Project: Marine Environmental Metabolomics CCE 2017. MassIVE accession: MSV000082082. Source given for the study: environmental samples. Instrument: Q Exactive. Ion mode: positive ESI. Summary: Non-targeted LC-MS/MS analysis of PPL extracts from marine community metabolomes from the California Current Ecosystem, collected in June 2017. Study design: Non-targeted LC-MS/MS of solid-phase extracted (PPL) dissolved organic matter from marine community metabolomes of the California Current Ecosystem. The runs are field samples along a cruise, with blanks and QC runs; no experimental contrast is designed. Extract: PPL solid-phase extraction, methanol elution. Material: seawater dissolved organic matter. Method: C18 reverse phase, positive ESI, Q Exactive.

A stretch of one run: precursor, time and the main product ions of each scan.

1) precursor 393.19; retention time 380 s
185.0715; 513 | 227.1071; 565 | 241.1223; 509 | 245.0913; 546 | 269.1194; 488 |
269.1528; 525 | 287.1277; 563 | 315.1221; 585 | 329.1384; 532 | 329.1759; 647 |
361.1286; 510 | 375.1414; 758 | 375.1828; 554 | 393.1931; 1000

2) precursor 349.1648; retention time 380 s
157.1017; 243 | 171.1171; 264 | 173.0961; 250 | 183.1167; 236 | 229.1230; 262 |
243.1379; 386 | 257.1539; 336 | 271.1329; 344 | 285.1483; 486 | 289.1437; 247 |
303.1586; 398 | 313.1430; 329 | 331.1541; 589 | 349.1649; 1000

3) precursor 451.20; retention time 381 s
173.0960; 506 | 215.1062; 546 | 253.1223; 601 | 267.1377; 533 | 295.1328; 483 |
327.1601; 506 | 345.1709; 516 | 373.1667; 613 | 387.1840; 668 | 415.1744; 570 |
419.1343; 560 | 433.1926; 561 | 447.3518; 524 | 451.2067; 1000

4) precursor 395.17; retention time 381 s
215.1070; 390 | 257.1171; 393 | 271.1326; 449 | 285.1122; 291 | 285.1483; 347 |
289.1433; 331 | 299.1275; 370 | 317.1389; 381 | 331.1538; 480 | 345.1341; 288 |
359.1494; 343 | 363.1447; 325 | 377.1582; 441 | 395.1700; 1000

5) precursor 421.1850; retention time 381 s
119.0855; 250 | 135.0803; 248 | 255.1376; 250 | 269.1176; 242 | 297.1478; 298 |
311.1645; 250 | 339.1599; 277 | 343.1555; 369 | 357.1693; 244 | 375.1825; 262 |
385.1652; 339 | 389.1670; 306 | 403.1766; 600 | 421.1905; 1000

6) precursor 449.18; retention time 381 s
105.0699; 563 | 107.0856; 685 | 159.0806; 605 | 161.0961; 645 | 203.1066; 584 |
265.1224; 612 | 269.1163; 734 | 279.1376; 685 | 311.1270; 699 | 325.1427; 713 |
371.1513; 656 | 417.1586; 879 | 431.1652; 1000 | 447.3453; 801

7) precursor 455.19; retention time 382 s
109.0650; 838 | 119.0857; 702 | 227.1073; 899 | 239.1071; 638 | 243.1028; 778 |
245.1181; 668 | 299.1278; 674 | 327.1229; 674 | 345.1343; 866 | 359.1500; 660 |
363.1453; 706 | 377.1611; 667 | 405.1559; 649 | 447.3476; 1000

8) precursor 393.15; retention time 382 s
185.0713; 194 | 227.1069; 153 | 241.1228; 179 | 245.0916; 195 | 269.1185; 164 |
269.1519; 158 | 287.1279; 139 | 315.1225; 146 | 347.1497; 155 | 357.1706; 143 |
361.1296; 161 | 375.1428; 191 | 375.1819; 210 | 393.1524; 1000

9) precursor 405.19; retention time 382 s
171.1173; 210 | 253.1225; 222 | 267.1379; 201 | 281.1503; 218 | 299.1279; 235 |
327.1284; 227 | 327.1548; 201 | 341.1755; 351 | 359.1470; 303 | 359.1888; 218 |
369.1711; 266 | 387.1347; 249 | 387.1857; 424 | 405.1942; 1000

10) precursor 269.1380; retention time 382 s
111.0441; 691 | 121.1013; 379 | 135.1169; 455 | 138.0371; 368 | 145.1013; 305 |
149.0964; 384 | 155.0637; 424 | 177.0911; 934 | 181.1226; 315 | 191.1068; 1000 |
205.0859; 712 | 209.1171; 885 | 237.1124; 984 | 269.1346; 464

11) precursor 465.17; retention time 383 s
107.0856; 100 | 109.0650; 99 | 128.1074; 115 | 253.1225; 82 | 281.1169; 81 |
313.1438; 87 | 327.1241; 88 | 359.1484; 88 | 387.1385; 109 | 401.1961; 83 |
433.1498; 130 | 447.1625; 83 | 447.3462; 94 | 465.1737; 1000

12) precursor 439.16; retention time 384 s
227.1070; 169 | 229.1219; 157 | 257.1178; 155 | 269.1175; 183 | 273.1120; 179 |
283.1325; 158 | 301.1071; 168 | 315.1227; 189 | 329.1387; 163 | 343.1544; 172 |
361.1249; 179 | 379.1344; 154 | 421.1920; 162 | 439.1537; 1000

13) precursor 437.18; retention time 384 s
173.0965; 616 | 215.1075; 654 | 253.1235; 666 | 271.1327; 690 | 281.1169; 739 |
285.1126; 721 | 299.1280; 945 | 313.1426; 880 | 327.1224; 853 | 327.1599; 692 |
341.1390; 963 | 359.1504; 842 | 405.1605; 684 | 419.1686; 1000

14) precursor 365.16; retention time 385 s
227.1069; 278 | 241.1228; 342 | 259.1330; 277 | 273.1488; 260 | 287.1273; 352 |
301.1432; 375 | 301.1792; 278 | 305.1388; 265 | 319.1537; 352 | 329.1380; 309 |
329.1748; 297 | 347.1499; 440 | 347.1859; 283 | 365.1584; 1000

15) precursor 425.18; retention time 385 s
241.1226; 775 | 243.1389; 644 | 269.1173; 823 | 273.1121; 752 | 287.1273; 1000 |
301.1432; 725 | 315.1223; 802 | 329.1383; 961 | 333.1335; 726 | 347.1493; 850 |
361.1653; 668 | 375.1437; 759 | 389.1566; 699 | 407.1701; 728

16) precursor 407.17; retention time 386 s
241.1222; 150 | 255.1380; 131 | 269.1170; 130 | 283.1327; 149 | 301.1441; 122 |
311.1275; 153 | 329.1389; 219 | 343.1548; 133 | 347.1504; 133 | 371.1466; 122 |
375.1476; 167 | 389.1544; 215 | 389.2049; 147 | 407.1694; 1000

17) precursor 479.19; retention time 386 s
119.0856; 202 | 157.1015; 128 | 161.0969; 140 | 185.0963; 139 | 229.1229; 147 |
313.1058; 124 | 323.1274; 191 | 369.1713; 133 | 387.1442; 138 | 415.1748; 161 |
447.1676; 173 | 447.3462; 171 | 461.1771; 197 | 479.1944; 1000

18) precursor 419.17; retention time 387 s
107.0855; 96 | 157.1015; 92 | 169.1010; 99 | 253.1225; 106 | 295.1322; 101 |
313.1436; 106 | 341.1404; 111 | 355.1548; 95 | 359.1487; 99 | 373.1653; 95 |
387.1446; 96 | 401.1549; 131 | 401.1978; 104 | 419.1688; 1000

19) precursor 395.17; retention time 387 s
229.1220; 349 | 257.1175; 342 | 271.1331; 344 | 289.1432; 345 | 299.1274; 455 |
303.1232; 305 | 317.1387; 616 | 331.1541; 405 | 345.1342; 328 | 349.1651; 330 |
359.1483; 333 | 363.1425; 297 | 377.1601; 554 | 395.1699; 1000

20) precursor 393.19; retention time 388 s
241.1229; 410 | 255.1385; 454 | 287.1278; 427 | 297.1483; 432 | 315.1225; 452 |
329.1384; 419 | 329.1751; 620 | 333.1333; 427 | 347.1490; 425 | 357.1700; 410 |
361.1288; 484 | 375.1389; 523 | 375.1852; 498 | 393.1930; 1000

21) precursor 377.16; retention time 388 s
211.1115; 191 | 229.1220; 175 | 243.1375; 150 | 271.1329; 176 | 285.1487; 163 |
299.1276; 223 | 313.1430; 161 | 313.1796; 153 | 317.1394; 162 | 331.1541; 235 |
341.1380; 167 | 359.1495; 334 | 359.1861; 181 | 377.1583; 1000

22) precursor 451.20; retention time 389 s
173.0965; 420 | 199.1111; 444 | 241.1228; 426 | 299.1284; 452 | 309.1477; 415 |
313.1435; 471 | 327.1555; 460 | 359.1516; 417 | 373.1683; 544 | 387.1819; 555 |
419.1253; 527 | 433.1899; 490 | 447.3466; 476 | 451.2058; 1000

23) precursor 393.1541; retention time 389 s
199.1121; 159 | 227.1067; 147 | 241.1226; 137 | 269.1174; 167 | 287.1279; 184 |
301.1433; 153 | 315.1229; 185 | 315.1588; 161 | 329.1383; 140 | 329.1753; 182 |
357.1707; 159 | 375.1370; 153 | 375.1847; 174 | 393.1528; 1000

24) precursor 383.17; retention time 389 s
199.1122; 653 | 203.1067; 676 | 213.0911; 616 | 217.1224; 657 | 227.1073; 757 |
231.1015; 630 | 245.1166; 817 | 259.1328; 889 | 273.1120; 701 | 287.1280; 990 |
301.1426; 720 | 305.1379; 1000 | 319.1543; 844 | 333.1328; 639

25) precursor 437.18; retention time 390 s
84.0810; 546 | 173.0961; 449 | 175.1443; 1000 | 253.1228; 476 | 285.1124; 466 |
299.1278; 575 | 313.1435; 626 | 327.1225; 481 | 341.1385; 542 | 359.1494; 742 |
373.1677; 499 | 387.1421; 464 | 405.1603; 787 | 419.1662; 512

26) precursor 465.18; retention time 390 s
107.0858; 83 | 109.0652; 88 | 119.0860; 86 | 135.0807; 83 | 161.0966; 84 |
199.1128; 81 | 327.1241; 86 | 341.1390; 86 | 369.1720; 99 | 429.1973; 89 |
433.1462; 111 | 447.2096; 84 | 447.3441; 125 | 465.1759; 1000

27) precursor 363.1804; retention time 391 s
171.1169; 364 | 173.0959; 318 | 229.1223; 373 | 243.1384; 310 | 257.1169; 350 |
271.1335; 335 | 271.1657; 323 | 285.1489; 353 | 299.1639; 596 | 317.1747; 511 |
327.1592; 366 | 345.1331; 357 | 345.1707; 803 | 363.1813; 1000

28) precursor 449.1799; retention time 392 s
173.0962; 106 | 241.1226; 87 | 255.1381; 86 | 265.1219; 96 | 283.1325; 102 |
297.1487; 103 | 311.1273; 84 | 325.1445; 109 | 343.1544; 116 | 371.1504; 100 |
385.1639; 136 | 431.1638; 133 | 447.3485; 91 | 449.1858; 1000

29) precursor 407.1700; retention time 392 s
241.1218; 159 | 255.1382; 135 | 283.1324; 198 | 287.1273; 142 | 301.1433; 162 |
311.1273; 172 | 329.1385; 201 | 343.1544; 202 | 347.1501; 151 | 371.1439; 148 |
375.1453; 151 | 389.1564; 281 | 389.2056; 146 | 407.1691; 1000

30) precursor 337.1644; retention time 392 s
145.1017; 348 | 171.1170; 409 | 203.1077; 361 | 217.0867; 390 | 231.1018; 444 |
231.1378; 411 | 245.1532; 347 | 259.1329; 435 | 273.1486; 637 | 277.1075; 390 |
291.1590; 524 | 301.1429; 443 | 319.1541; 812 | 337.1642; 1000

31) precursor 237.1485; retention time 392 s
93.0700; 29 | 99.0441; 31 | 109.0649; 36 | 121.0649; 48 | 131.0856; 37 |
135.0805; 50 | 137.0598; 53 | 139.0755; 27 | 159.1171; 252 | 163.0755; 75 |
177.1275; 81 | 181.0860; 134 | 219.1382; 90 | 237.1487; 1000

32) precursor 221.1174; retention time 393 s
83.0493; 134 | 85.0285; 375 | 137.0962; 253 | 161.0963; 1000 | 163.0755; 140 |
165.0548; 548 | 203.1067; 460 | 221.1172; 160

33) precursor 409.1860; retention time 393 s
171.1167; 730 | 199.1122; 735 | 215.1070; 696 | 243.1384; 745 | 257.1183; 793 |
271.1306; 1000 | 285.1455; 919 | 313.1408; 856 | 331.1525; 845 | 345.1678; 752 |
373.1622; 710 | 377.1185; 758 | 391.1789; 978 | 409.1854; 942

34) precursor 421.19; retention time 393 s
157.1015; 236 | 283.1329; 259 | 297.1482; 255 | 311.1648; 204 | 325.1448; 211 |
329.1761; 212 | 339.1597; 197 | 343.1553; 342 | 357.1703; 360 | 371.1497; 212 |
385.1631; 210 | 389.1693; 206 | 403.1760; 425 | 421.1903; 1000

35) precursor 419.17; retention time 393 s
171.1169; 79 | 267.1372; 84 | 281.1174; 76 | 295.1321; 94 | 295.1696; 83 |
313.1438; 81 | 327.1606; 74 | 341.1389; 91 | 355.1549; 92 | 355.1943; 88 |
373.1642; 93 | 401.1518; 116 | 401.2049; 118 | 419.1688; 1000

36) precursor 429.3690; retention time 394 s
81.0700; 118 | 95.0855; 87 | 107.0856; 86 | 109.1015; 111 | 157.1019; 77 |
186.1862; 111 | 231.1021; 102 | 239.2119; 1000 | 257.2222; 156 | 291.1223; 68 |
319.1183; 88 | 375.3375; 116 | 393.3479; 237 | 411.3584; 294

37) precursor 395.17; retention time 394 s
229.1223; 365 | 243.1377; 257 | 257.1173; 335 | 271.1330; 334 | 289.1436; 280 |
299.1276; 278 | 303.1224; 266 | 317.1386; 474 | 331.1543; 315 | 345.1334; 316 |
349.1655; 270 | 363.1449; 308 | 377.1587; 372 | 395.1693; 1000

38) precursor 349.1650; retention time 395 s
157.1014; 255 | 173.0962; 227 | 197.1325; 231 | 225.1282; 225 | 229.1225; 267 |
243.1381; 400 | 257.1530; 341 | 271.1331; 329 | 285.1485; 487 | 289.1438; 218 |
303.1586; 428 | 313.1428; 236 | 331.1541; 693 | 349.1650; 1000

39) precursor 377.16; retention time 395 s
171.1172; 137 | 211.1121; 133 | 239.1067; 140 | 253.1225; 135 | 271.1330; 196 |
299.1281; 177 | 313.1432; 192 | 313.1797; 153 | 317.1391; 155 | 331.1542; 231 |
341.1754; 155 | 359.1492; 271 | 359.1871; 212 | 377.1587; 1000

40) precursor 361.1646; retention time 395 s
171.1168; 124 | 173.0966; 124 | 209.1327; 136 | 215.1068; 116 | 241.1223; 135 |
255.1383; 177 | 269.1534; 175 | 283.1323; 147 | 297.1481; 213 | 301.1446; 137 |
315.1591; 312 | 325.1436; 153 | 343.1547; 377 | 361.1646; 1000

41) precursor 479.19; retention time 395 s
105.0700; 128 | 107.0857; 102 | 109.0650; 100 | 133.1012; 103 | 149.0597; 98 |
159.0809; 98 | 177.0911; 102 | 229.1231; 106 | 323.1274; 100 | 383.1494; 140 |
447.1669; 131 | 447.3490; 167 | 461.1803; 154 | 479.1912; 1000

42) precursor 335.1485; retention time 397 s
119.0855; 245 | 159.1171; 202 | 173.0960; 205 | 215.1074; 226 | 229.1223; 277 |
243.1375; 235 | 257.1172; 233 | 271.1328; 228 | 271.1689; 218 | 289.1432; 250 |
299.1639; 217 | 317.1386; 331 | 317.1749; 289 | 335.1474; 1000

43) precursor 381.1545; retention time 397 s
173.0961; 208 | 215.1069; 296 | 229.1223; 244 | 243.1012; 268 | 257.1171; 261 |
275.1279; 248 | 303.1222; 265 | 303.1589; 240 | 317.1750; 266 | 321.1339; 212 |
345.1705; 231 | 349.1287; 211 | 363.1818; 240 | 381.1530; 1000

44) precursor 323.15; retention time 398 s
159.1168; 409 | 171.1168; 369 | 199.1121; 376 | 203.1059; 461 | 217.1229; 525 |
231.1020; 371 | 231.1381; 471 | 245.1173; 608 | 259.1329; 456 | 263.1279; 466 |
277.1436; 476 | 305.1379; 665 | 305.1744; 432 | 323.1477; 1000

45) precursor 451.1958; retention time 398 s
107.0857; 654 | 201.0908; 656 | 225.1280; 700 | 253.1230; 693 | 281.1171; 743 |
299.1281; 688 | 313.1429; 678 | 327.1226; 705 | 327.1596; 756 | 355.1549; 1000 |
373.1679; 920 | 419.1250; 971 | 433.1848; 730 | 447.3462; 710

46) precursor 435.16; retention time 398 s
109.0645; 76 | 121.1009; 75 | 255.1376; 84 | 283.1303; 81 | 329.1361; 91 |
357.1330; 104 | 357.1692; 83 | 371.1845; 82 | 375.1423; 78 | 399.1817; 91 |
403.1335; 106 | 417.1492; 84 | 417.1958; 110 | 435.1599; 1000

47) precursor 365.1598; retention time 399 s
199.1117; 275 | 213.1274; 253 | 227.1072; 258 | 241.1229; 240 | 259.1330; 299 |
287.1278; 435 | 301.1433; 301 | 305.1386; 257 | 319.1543; 352 | 329.1752; 237 |
333.1351; 299 | 347.1490; 371 | 347.1861; 330 | 365.1592; 1000

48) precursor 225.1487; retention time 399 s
85.0286; 1000 | 95.0855; 99 | 107.0857; 479 | 109.1013; 257 | 121.1013; 532 |
123.1169; 364 | 125.0963; 447 | 139.1118; 314 | 149.0963; 270 | 165.0912; 107 |
167.1069; 516 | 183.1380; 239 | 207.1382; 142 | 225.1484; 698

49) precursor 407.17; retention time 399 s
241.1240; 148 | 269.1172; 160 | 283.1326; 163 | 301.1436; 211 | 311.1273; 144 |
315.1593; 158 | 329.1385; 223 | 343.1546; 177 | 347.1502; 162 | 361.1652; 175 |
371.1462; 151 | 375.1430; 166 | 389.1558; 292 | 407.1693; 1000

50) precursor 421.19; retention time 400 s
157.1017; 207 | 171.1173; 221 | 241.1216; 260 | 255.1371; 206 | 269.1171; 244 |
283.1328; 236 | 297.1486; 273 | 311.1271; 252 | 325.1431; 235 | 343.1549; 325 |
357.1700; 346 | 385.1603; 227 | 403.1722; 372 | 421.1898; 1000

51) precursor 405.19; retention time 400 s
211.1116; 223 | 225.1279; 250 | 239.1070; 283 | 267.1377; 226 | 281.1532; 249 |
299.1640; 261 | 309.1484; 256 | 327.1593; 277 | 341.1389; 231 | 341.1743; 281 |
359.1872; 271 | 387.1360; 242 | 387.1830; 443 | 405.1929; 1000

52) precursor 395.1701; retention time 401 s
215.1062; 282 | 229.1216; 307 | 243.1379; 291 | 257.1173; 447 | 271.1329; 324 |
285.1149; 272 | 289.1439; 269 | 299.1276; 353 | 317.1381; 438 | 331.1544; 265 |
345.1345; 363 | 363.1457; 272 | 377.1597; 344 | 395.1692; 1000

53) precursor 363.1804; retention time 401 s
203.0696; 356 | 239.1430; 339 | 257.1534; 513 | 285.1124; 347 | 285.1483; 495 |
299.1633; 629 | 303.1231; 338 | 303.1595; 476 | 313.1795; 453 | 317.1381; 356 |
317.1749; 459 | 327.1590; 410 | 345.1697; 889 | 363.1806; 1000

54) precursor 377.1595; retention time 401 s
211.1117; 146 | 215.1070; 125 | 225.1272; 133 | 253.1230; 166 | 267.1378; 116 |
271.1331; 163 | 299.1276; 116 | 313.1433; 153 | 313.1799; 143 | 317.1396; 129 |
331.1541; 193 | 359.1479; 189 | 359.1848; 170 | 377.1585; 1000

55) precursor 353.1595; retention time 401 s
173.0968; 302 | 187.1122; 329 | 201.0912; 341 | 215.1068; 461 | 229.1221; 372 |
233.1176; 293 | 247.1330; 324 | 261.1120; 323 | 275.1280; 482 | 293.1384; 300 |
303.1226; 308 | 307.1539; 356 | 335.1490; 444 | 353.1589; 1000

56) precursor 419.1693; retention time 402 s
107.0856; 72 | 109.0650; 80 | 119.0857; 72 | 159.0807; 73 | 267.1377; 89 |
281.1538; 73 | 341.1382; 100 | 355.1542; 89 | 355.1907; 92 | 373.1652; 75 |
387.1438; 110 | 401.1542; 147 | 401.1987; 78 | 419.1686; 1000

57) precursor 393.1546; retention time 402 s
227.1075; 136 | 255.1386; 166 | 269.1173; 131 | 287.1278; 153 | 297.1483; 132 |
301.1432; 142 | 315.1226; 133 | 315.1590; 182 | 329.1384; 127 | 329.1750; 196 |
357.1703; 150 | 375.1373; 136 | 375.1838; 203 | 393.1527; 1000

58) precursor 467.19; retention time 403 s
105.0700; 698 | 119.0859; 743 | 133.1016; 784 | 163.0753; 699 | 173.0964; 897 |
201.0908; 694 | 241.1223; 822 | 269.1180; 730 | 315.1220; 862 | 329.1381; 822 |
357.1347; 773 | 371.1497; 811 | 389.1607; 820 | 447.3513; 1000

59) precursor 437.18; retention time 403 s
109.0649; 580 | 123.0807; 576 | 157.1013; 634 | 171.1169; 595 | 211.1122; 659 |
239.1064; 595 | 271.1327; 645 | 281.1173; 623 | 299.1278; 765 | 313.1430; 799 |
341.1389; 745 | 359.1496; 1000 | 405.1576; 734 | 419.1659; 680

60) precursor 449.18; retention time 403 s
93.0699; 83 | 105.0702; 88 | 109.0650; 89 | 133.1016; 108 | 311.1281; 85 |
325.1438; 114 | 363.1819; 111 | 367.1911; 93 | 371.1498; 87 | 399.1457; 84 |
417.1547; 159 | 431.1615; 117 | 447.3485; 117 | 449.1854; 1000

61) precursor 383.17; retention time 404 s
177.0916; 622 | 189.0921; 612 | 203.1066; 714 | 213.0912; 655 | 217.1227; 650 |
227.1068; 730 | 231.1014; 706 | 245.1175; 992 | 259.1328; 641 | 273.1118; 792 |
287.1281; 986 | 305.1377; 1000 | 351.1442; 681 | 365.1573; 698

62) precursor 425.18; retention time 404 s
161.0962; 523 | 173.0961; 535 | 227.1074; 642 | 245.1175; 557 | 259.0976; 560 |
259.1320; 672 | 269.1172; 679 | 273.1119; 591 | 287.1279; 903 | 315.1222; 860 |
329.1386; 868 | 347.1500; 1000 | 375.1428; 660 | 393.1586; 660

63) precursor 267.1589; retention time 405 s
93.0700; 367 | 109.1013; 790 | 111.0442; 1000 | 147.0806; 407 | 173.0965; 519 |
189.1274; 542 | 191.1069; 518 | 193.0861; 401 | 207.1019; 598 | 207.1377; 522 |
209.1174; 828 | 235.0964; 611 | 249.1489; 634 | 267.1590; 401

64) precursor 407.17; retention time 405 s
157.1014; 124 | 241.1229; 145 | 255.1385; 153 | 269.1175; 152 | 283.1329; 138 |
301.1433; 145 | 315.1588; 121 | 329.1387; 189 | 343.1895; 127 | 357.1338; 123 |
371.1893; 141 | 375.1428; 187 | 389.1541; 203 | 407.1696; 1000

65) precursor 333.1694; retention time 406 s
157.1014; 301 | 171.1170; 260 | 183.1168; 226 | 199.1118; 251 | 213.1279; 259 |
227.1068; 226 | 252.0951; 400 | 269.1537; 319 | 273.1125; 265 | 273.1465; 269 |
287.1642; 452 | 315.1221; 305 | 315.1589; 532 | 333.1696; 1000

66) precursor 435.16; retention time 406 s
255.1359; 71 | 269.1159; 73 | 283.1309; 84 | 297.1465; 68 | 311.1620; 70 |
315.1198; 69 | 357.1328; 75 | 357.1682; 72 | 371.1881; 73 | 399.1806; 89 |
403.1343; 110 | 417.1431; 82 | 417.1974; 108 | 435.1597; 1000

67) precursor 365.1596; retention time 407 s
171.1171; 284 | 199.1119; 323 | 227.1068; 324 | 241.1221; 288 | 245.1174; 302 |
259.1320; 332 | 287.1278; 379 | 287.1635; 295 | 301.1430; 280 | 305.1383; 283 |
319.1538; 324 | 347.1486; 401 | 347.1865; 365 | 365.1594; 1000

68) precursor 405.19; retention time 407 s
267.1012; 195 | 281.1171; 205 | 309.1492; 218 | 313.1433; 223 | 327.1232; 189 |
327.1599; 241 | 341.1753; 325 | 345.1334; 192 | 359.1540; 203 | 359.1841; 242 |
369.1700; 277 | 373.1250; 210 | 387.1828; 393 | 405.1926; 1000

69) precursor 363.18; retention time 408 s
157.1011; 287 | 171.1171; 274 | 173.0970; 276 | 215.1068; 315 | 243.1377; 283 |
257.1533; 367 | 271.1670; 283 | 285.1482; 516 | 299.1641; 615 | 303.1598; 317 |
317.1750; 407 | 327.1590; 450 | 345.1701; 752 | 363.1810; 1000

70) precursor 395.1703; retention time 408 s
173.0960; 259 | 215.1074; 257 | 229.1218; 412 | 243.1014; 257 | 243.1385; 269 |
257.1173; 317 | 271.1330; 344 | 299.1275; 302 | 317.1384; 546 | 331.1541; 327 |
335.1492; 257 | 345.1337; 288 | 377.1571; 281 | 395.1687; 1000

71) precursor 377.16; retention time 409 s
211.1120; 154 | 215.1077; 146 | 243.1019; 151 | 257.1176; 229 | 271.1332; 147 |
299.1273; 149 | 299.1636; 153 | 313.1433; 148 | 331.1544; 208 | 341.1759; 143 |
345.1346; 146 | 359.1491; 419 | 359.1863; 171 | 377.1585; 1000

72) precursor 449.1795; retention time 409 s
109.0651; 98 | 135.0809; 76 | 137.0602; 80 | 145.1017; 76 | 183.1170; 80 |
223.1120; 85 | 225.1281; 77 | 237.1281; 77 | 325.1434; 81 | 385.1632; 108 |
417.1574; 137 | 431.1624; 119 | 447.3476; 101 | 449.1857; 1000

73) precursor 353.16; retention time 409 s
145.1015; 282 | 173.0961; 320 | 187.1117; 342 | 201.0908; 300 | 215.1073; 474 |
233.1175; 353 | 247.1329; 326 | 261.1125; 297 | 275.1279; 482 | 289.1436; 352 |
293.1378; 337 | 303.1228; 284 | 335.1481; 376 | 353.1586; 1000

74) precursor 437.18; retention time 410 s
177.0912; 619 | 253.1229; 602 | 257.1170; 640 | 271.1331; 772 | 281.1172; 1000 |
299.1278; 960 | 313.1428; 715 | 327.1219; 603 | 341.1384; 986 | 359.1499; 845 |
377.1626; 604 | 401.2868; 943 | 405.1561; 872 | 419.1662; 913

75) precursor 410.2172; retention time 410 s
173.0954; 690 | 199.1120; 737 | 213.0918; 869 | 215.1066; 708 | 227.1072; 798 |
231.1011; 828 | 245.1174; 703 | 255.1008; 712 | 273.1127; 820 | 287.1275; 826 |
315.1567; 775 | 333.1328; 925 | 361.1287; 818 | 379.1388; 1000

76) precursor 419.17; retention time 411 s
107.0854; 83 | 109.0650; 70 | 203.1068; 72 | 241.1223; 85 | 253.1224; 75 |
299.1273; 90 | 327.1599; 95 | 341.1388; 98 | 355.1526; 98 | 355.1908; 82 |
387.1445; 77 | 401.1513; 112 | 401.2035; 120 | 419.1687; 1000

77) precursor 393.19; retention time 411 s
227.1074; 470 | 255.1022; 524 | 269.1171; 499 | 269.1527; 525 | 297.1480; 461 |
301.1434; 564 | 315.1222; 528 | 315.1585; 588 | 329.1748; 587 | 357.1702; 566 |
361.1258; 479 | 375.1387; 571 | 375.1816; 692 | 393.1918; 1000

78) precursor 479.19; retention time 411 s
93.0700; 103 | 107.0858; 108 | 123.0804; 129 | 145.1011; 101 | 173.0967; 119 |
177.0912; 113 | 281.1173; 115 | 295.1328; 116 | 323.1268; 110 | 383.1499; 114 |
401.1610; 127 | 447.1721; 166 | 461.1760; 100 | 479.1938; 1000

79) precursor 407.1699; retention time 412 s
229.1231; 126 | 241.1228; 143 | 255.1382; 140 | 269.1176; 143 | 283.1329; 128 |
287.1276; 129 | 311.1274; 152 | 329.1379; 163 | 343.1548; 156 | 343.1885; 139 |
361.1652; 131 | 375.1425; 169 | 389.1548; 226 | 407.1687; 1000

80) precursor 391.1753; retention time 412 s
149.0236; 1000 | 253.1231; 107 | 267.1389; 99 | 271.1326; 102 | 285.1479; 109 |
299.1642; 122 | 313.1434; 154 | 327.1592; 153 | 331.1559; 104 | 345.1719; 116 |
359.1506; 120 | 373.1626; 151 | 373.2061; 136 | 391.1752; 673

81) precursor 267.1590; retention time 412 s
119.0858; 85 | 123.0805; 98 | 147.0806; 138 | 151.0755; 1000 | 161.0964; 97 |
165.0913; 90 | 175.0758; 105 | 189.1274; 326 | 193.0860; 692 | 207.1010; 170 |
211.0968; 318 | 235.0962; 212 | 249.1485; 517 | 267.1590; 808

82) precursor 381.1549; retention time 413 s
215.1075; 277 | 229.1223; 240 | 243.1016; 298 | 257.1177; 240 | 271.1316; 236 |
275.1265; 260 | 285.1471; 229 | 289.1061; 242 | 289.1421; 235 | 303.1211; 348 |
303.1574; 263 | 317.1734; 229 | 349.1272; 280 | 381.1514; 1000

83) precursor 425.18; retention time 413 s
227.1082; 775 | 229.1224; 606 | 241.1224; 766 | 255.1012; 662 | 269.1174; 669 |
287.1275; 801 | 301.1078; 601 | 301.1439; 750 | 315.1223; 790 | 329.1384; 839 |
333.1339; 674 | 347.1498; 1000 | 375.1440; 660 | 393.1567; 652

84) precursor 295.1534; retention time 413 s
121.1013; 608 | 161.0964; 435 | 173.0960; 389 | 175.0753; 404 | 175.1115; 447 |
189.1278; 521 | 191.1069; 405 | 217.1221; 510 | 231.1381; 912 | 235.1319; 390 |
249.1483; 431 | 259.1324; 535 | 277.1433; 1000 | 295.1534; 834

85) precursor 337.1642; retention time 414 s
145.1013; 339 | 171.1171; 398 | 173.0965; 373 | 213.1277; 374 | 231.1017; 348 |
231.1383; 450 | 245.1159; 342 | 259.1328; 492 | 273.1485; 591 | 277.1436; 383 |
291.1591; 561 | 301.1443; 506 | 319.1541; 707 | 337.1641; 1000

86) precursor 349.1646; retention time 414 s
157.1013; 234 | 215.1072; 243 | 229.1223; 276 | 243.1380; 306 | 257.1536; 273 |
271.1326; 308 | 285.1486; 355 | 289.1433; 248 | 303.1585; 403 | 313.1429; 234 |
317.1413; 223 | 331.1537; 611 | 331.1909; 278 | 349.1639; 1000

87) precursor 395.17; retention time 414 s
187.1119; 213 | 215.1068; 235 | 229.1227; 295 | 257.1168; 323 | 271.1331; 235 |
299.1276; 284 | 303.1228; 293 | 317.1387; 438 | 331.1537; 225 | 345.1342; 219 |
359.1466; 233 | 363.1448; 311 | 377.1562; 348 | 395.1687; 1000

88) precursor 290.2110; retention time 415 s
81.0701; 189 | 91.0543; 920 | 95.0856; 186 | 105.0700; 226 | 109.1013; 200 |
117.0700; 865 | 129.0699; 272 | 131.0857; 953 | 143.0857; 281 | 181.1012; 224 |
237.1640; 431 | 255.1744; 177 | 272.2007; 333 | 290.2112; 1000

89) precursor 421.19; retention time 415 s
241.1231; 202 | 255.1380; 220 | 283.1328; 229 | 301.1433; 179 | 315.1585; 185 |
325.1429; 244 | 329.1389; 186 | 343.1545; 303 | 357.1701; 196 | 371.1499; 171 |
375.1815; 172 | 389.1167; 179 | 403.1754; 243 | 421.1884; 1000

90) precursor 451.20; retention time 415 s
107.0854; 680 | 211.1122; 679 | 227.1066; 735 | 239.1065; 732 | 253.1220; 710 |
267.1383; 785 | 313.1430; 873 | 327.1582; 731 | 355.1545; 877 | 373.1662; 914 |
415.1749; 723 | 419.1763; 915 | 433.1856; 1000 | 447.3456; 734

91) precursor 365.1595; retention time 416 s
171.1170; 230 | 199.1120; 283 | 227.1069; 275 | 241.1223; 280 | 245.1167; 229 |
259.1317; 246 | 287.1277; 380 | 301.1429; 328 | 301.1795; 245 | 305.1380; 260 |
319.1540; 260 | 347.1494; 299 | 347.1858; 365 | 365.1584; 1000
